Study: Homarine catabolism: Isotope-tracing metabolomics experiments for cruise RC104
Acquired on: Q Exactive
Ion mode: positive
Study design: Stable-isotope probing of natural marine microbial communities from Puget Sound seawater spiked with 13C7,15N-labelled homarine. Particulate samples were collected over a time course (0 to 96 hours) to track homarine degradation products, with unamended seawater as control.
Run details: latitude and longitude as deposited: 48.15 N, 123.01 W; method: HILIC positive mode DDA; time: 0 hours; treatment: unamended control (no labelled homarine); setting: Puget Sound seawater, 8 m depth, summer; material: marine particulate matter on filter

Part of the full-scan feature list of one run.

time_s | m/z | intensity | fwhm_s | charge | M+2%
1067 | 122.688 | 8.4e3 | 68 | - | -
1067 | 123.394 | 8.2e3 | 53 | - | -
1067 | 175.123 | 7.7e3 | 87 | - | -
1067 | 329.964 | 7.5e3 | 50 | - | -
1068 | 437.996 | 1.9e4 | 324 | - | -
1068 | 164.080 | 1.3e4 | 23 | - | -
1068 | 206.934 | 9.9e3 | 86 | - | -
1068 | 141.061 | 6.9e3 | 17 | - | -
1068 | 213.281 | 6.6e3 | 16 | - | -
1068 | 99.971 | 6.2e3 | 17 | - | -
1068 | 74.101 | 6.0e3 | 26 | - | -
1069 | 123.049 | 2.8e4 | 49 | - | -
1069 | 223.021 | 1.6e4 | 134 | - | -
1069 | 145.028 | 6.5e3 | 13 | - | -
1069 | 125.082 | 6.3e3 | 40 | - | -
1071 | 434.929 | 1.1e4 | 85 | - | -
1071 | 161.999 | 9.9e3 | 76 | - | -
1071 | 308.990 | 6.8e3 | 26 | - | -
1071 | 125.047 | 6.1e3 | 17 | - | -
1072 | 100.051 | 6.4e3 | 30 | - | -
1072 | 438.997 | 6.3e3 | 10 | - | -
1072 | 663.860 | 6.0e3 | 25 | - | -
1074 | 156.982 | 1.9e4 | 17 | - | -
1074 | 142.002 | 1.2e4 | 6 | - | -
1074 | 282.969 | 7.1e3 | 13 | - | -
1074 | 165.030 | 6.8e3 | 59 | - | -
1074 | 112.076 | 6.6e3 | 46 | - | -
1075 | 166.072 | 2.8e4 | 10 | - | -
1075 | 165.064 | 2.4e4 | 7 | - | -
1075 | 220.990 | 1.2e4 | 27 | - | -
1075 | 172.958 | 7.9e3 | 71 | - | -
1075 | 313.963 | 7.1e3 | 10 | - | -
1077 | 260.997 | 6.1e3 | 17 | - | -
1078 | 89.060 | 9.9e3 | 232 | - | -
1078 | 180.073 | 7.8e3 | 19 | - | -
1078 | 144.102 | 6.5e3 | 16 | - | -
1078 | 208.169 | 6.4e3 | 9 | - | -
1078 | 305.956 | 6.3e3 | 36 | - | -
1079 | 303.959 | 1.8e4 | 224 | - | -
1079 | 115.060 | 9.1e3 | 19 | - | -
1079 | 389.905 | 6.8e3 | 36 | - | -
1079 | 123.015 | 6.6e3 | 85 | - | -
1081 | 142.048 | 1.6e4 | 28 | - | -
1081 | 196.975 | 7.7e3 | 14 | - | -
1081 | 512.895 | 6.8e3 | 67 | - | -
1082 | 525.893 | 8.7e3 | 140 | - | -
1082 | 179.054 | 6.8e3 | 32 | - | -
1082 | 358.201 | 6.0e3 | 26 | - | -
1084 | 524.896 | 8.9e3 | 241 | - | -
1084 | 319.115 | 8.4e3 | 10 | - | -
1084 | 142.123 | 6.9e3 | 69 | - | -
1084 | 186.961 | 6.2e3 | 12 | - | -
1085 | 179.064 | 8.1e3 | 30 | - | -
1085 | 216.005 | 6.6e3 | 114 | - | -
1085 | 106.053 | 5.9e3 | 7 | - | -
1085 | 214.971 | 5.8e3 | 23 | - | -
1087 | 171.138 | 6.1e3 | 20 | - | -
1088 | 336.326 | 6.3e3 | 16 | - | -
1088 | 241.999 | 6.0e3 | 15 | - | -
1089 | 119.040 | 3.8e4 | 95 | - | -
1089 | 317.078 | 7.7e3 | 97 | - | -
1089 | 201.001 | 6.8e3 | 17 | - | -
1089 | 647.883 | 6.7e3 | 23 | - | -
1089 | 222.112 | 6.7e3 | 22 | - | -
1089 | 252.930 | 6.3e3 | 32 | - | -
1089 | 199.188 | 6.2e3 | 29 | - | -
1091 | 88.088 | 6.6e3 | 97 | - | -
1091 | 243.206 | 6.4e3 | 15 | - | -
1092 | 170.068 | 1.4e4 | 30 | - | -
1092 | 498.950 | 7.5e3 | 88 | - | -
1092 | 167.061 | 7.0e3 | 30 | - | -
1092 | 144.927 | 7.0e3 | 30 | - | -
1094 | 200.005 | 7.7e3 | 13 | - | -
1094 | 126.035 | 7.5e3 | 26 | - | -
1094 | 91.543 | 7.5e3 | 35 | - | -
1094 | 168.050 | 7.0e3 | 115 | - | -
1094 | 73.040 | 6.9e3 | 26 | - | -
1094 | 104.908 | 6.1e3 | 10 | - | -
1095 | 156.983 | 1.9e4 | 23 | - | -
1095 | 304.959 | 7.3e3 | 78 | - | -
1095 | 213.281 | 6.0e3 | 20 | - | -
1097 | 119.036 | 8.5e3 | 45 | - | -
1097 | 273.939 | 6.5e3 | 12 | - | -
1097 | 415.981 | 6.2e3 | 36 | - | -
1098 | 123.055 | 1.2e4 | 81 | - | -
1098 | 190.050 | 6.3e3 | 12 | - | -
1098 | 89.080 | 6.3e3 | 69 | - | -
1098 | 144.102 | 5.9e3 | 6 | - | -
1100 | 165.064 | 3.1e4 | 42 | - | -
1100 | 345.915 | 1.2e4 | 98 | - | -
1100 | 115.557 | 1.1e4 | 144 | - | -
1100 | 226.159 | 7.2e3 | 26 | - | -
1100 | 106.038 | 7.1e3 | 29 | - | -
1100 | 162.128 | 6.8e3 | 35 | - | -
1101 | 340.267 | 1.9e4 | 373 | - | -
1101 | 142.123 | 8.1e3 | 90 | - | -
1101 | 288.924 | 7.2e3 | 29 | - | -
1101 | 102.013 | 7.0e3 | 33 | - | -
1101 | 359.138 | 6.4e3 | 13 | - | -
1103 | 142.048 | 1.1e4 | 55 | - | -
